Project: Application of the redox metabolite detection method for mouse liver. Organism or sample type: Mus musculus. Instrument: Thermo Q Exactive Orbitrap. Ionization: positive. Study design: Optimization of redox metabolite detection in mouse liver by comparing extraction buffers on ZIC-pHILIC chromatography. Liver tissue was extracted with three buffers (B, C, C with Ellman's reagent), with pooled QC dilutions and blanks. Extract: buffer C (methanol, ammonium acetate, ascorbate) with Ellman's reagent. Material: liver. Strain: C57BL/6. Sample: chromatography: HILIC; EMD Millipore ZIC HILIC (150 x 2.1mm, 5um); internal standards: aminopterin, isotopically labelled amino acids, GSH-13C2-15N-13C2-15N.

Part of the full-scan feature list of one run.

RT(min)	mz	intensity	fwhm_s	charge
11.76	370.098	6.0e4	15	-
11.76	327.116	6.0e4	11	-
11.76	335.145	5.8e4	11	-
11.76	220.081	5.6e4	11	-
11.76	137.046	4.8e4	20	-
11.76	484.277	4.5e4	17	-
11.76	160.133	4.3e4	9	-
11.76	221.149	4.2e4	15	-
11.76	185.092	4.1e4	17	-
11.76	114.066	4.0e4	13	-
11.76	293.134	3.6e4	11	-
11.76	177.039	3.5e4	17	-
11.76	233.175	3.4e4	129	-
11.76	144.102	3.3e4	15	-
11.76	191.111	2.9e4	17	-
11.76	280.162	2.9e4	57	-
11.76	418.962	2.8e4	9	-
11.76	158.118	2.6e4	37	-
11.76	125.107	2.2e4	9	-
11.80	375.053	8.5e4	17	-
11.80	324.129	5.6e4	13	-
11.80	651.106	4.5e4	13	-
11.80	173.021	3.5e4	11	-
11.80	128.071	3.0e4	28	-
11.80	372.066	2.5e4	11	-
11.80	96.044	2.5e4	15	-
11.80	127.112	2.2e4	17	-
11.84	657.123	4.7e4	20	-
11.84	218.975	4.2e4	17	-
11.84	755.089	3.9e4	9	-
11.84	240.956	3.6e4	11	-
11.84	262.897	3.5e4	17	-
11.84	209.154	3.3e4	17	-
11.84	107.070	3.0e4	52	-
11.84	178.123	2.8e4	20	-
11.84	332.999	2.5e4	9	-
11.84	179.064	2.5e4	15	-
11.84	512.416	2.5e4	20	-
11.87	262.888	1.3e5	15	-
11.87	260.001	8.6e4	15	-
11.87	669.079	5.5e4	17	-
11.87	733.108	4.8e4	9	-
11.87	684.202	3.9e4	72	-
11.87	284.870	3.7e4	13	-
11.87	253.180	3.6e4	96	-
11.87	249.072	3.5e4	13	-
11.87	277.032	3.4e4	17	-
11.87	263.087	3.3e4	11	-
11.87	357.283	3.2e4	94	-
11.87	101.060	2.9e4	13	-
11.87	488.301	2.4e4	9	-
11.87	211.169	2.3e4	11	-
11.87	449.367	2.3e4	15	-
11.87	115.075	2.2e4	11	-
11.91	164.921	1.9e5	20	-
11.91	259.021	9.5e4	20	-
11.91	299.013	7.9e4	20	-
11.91	435.300	3.9e4	44	-
11.91	244.024	3.4e4	11	-
11.91	183.965	3.2e4	13	-
11.91	186.149	3.1e4	13	-
11.91	236.985	2.9e4	13	-
11.91	252.123	2.8e4	9	-
11.91	142.086	2.4e4	11	-
11.95	444.031	1.1e5	41	-
11.95	363.914	5.6e4	13	-
11.95	398.923	4.6e4	11	-
11.95	385.896	3.6e4	17	-
11.95	220.133	2.8e4	26	-
11.95	125.096	2.8e4	28	-
11.95	283.019	2.8e4	9	-
11.95	424.363	2.6e4	15	-
11.98	74.060	2.8e4	15	-
12.02	466.013	3.5e4	15	-
12.02	220.182	3.4e4	24	-
12.02	123.080	2.6e4	22	-
12.02	125.038	2.4e4	17	-
12.02	612.181	2.3e4	11	-
12.02	127.039	2.2e4	11	-
12.02	139.075	2.2e4	20	-
12.05	305.134	2.0e5	9	-
12.05	323.145	1.4e5	9	-
12.05	505.069	1.4e5	9	-
12.05	319.149	1.1e5	9	-
12.05	398.934	6.5e4	30	-
12.05	163.080	6.2e4	11	-
12.05	266.123	4.9e4	9	-
12.05	146.081	4.4e4	11	-
12.05	132.077	3.6e4	9	-
12.05	570.457	2.9e4	63	-
12.05	252.159	2.9e4	22	-
12.05	154.086	2.6e4	26	-
12.05	457.158	2.4e4	9	-
12.09	327.116	1.7e5	9	-
12.09	363.924	1.2e5	33	-
12.09	364.121	9.2e4	11	-
12.09	298.097	7.9e4	11	-
12.09	301.152	4.3e4	15	-
12.09	480.915	4.2e4	26	-
12.09	202.069	3.8e4	37	-
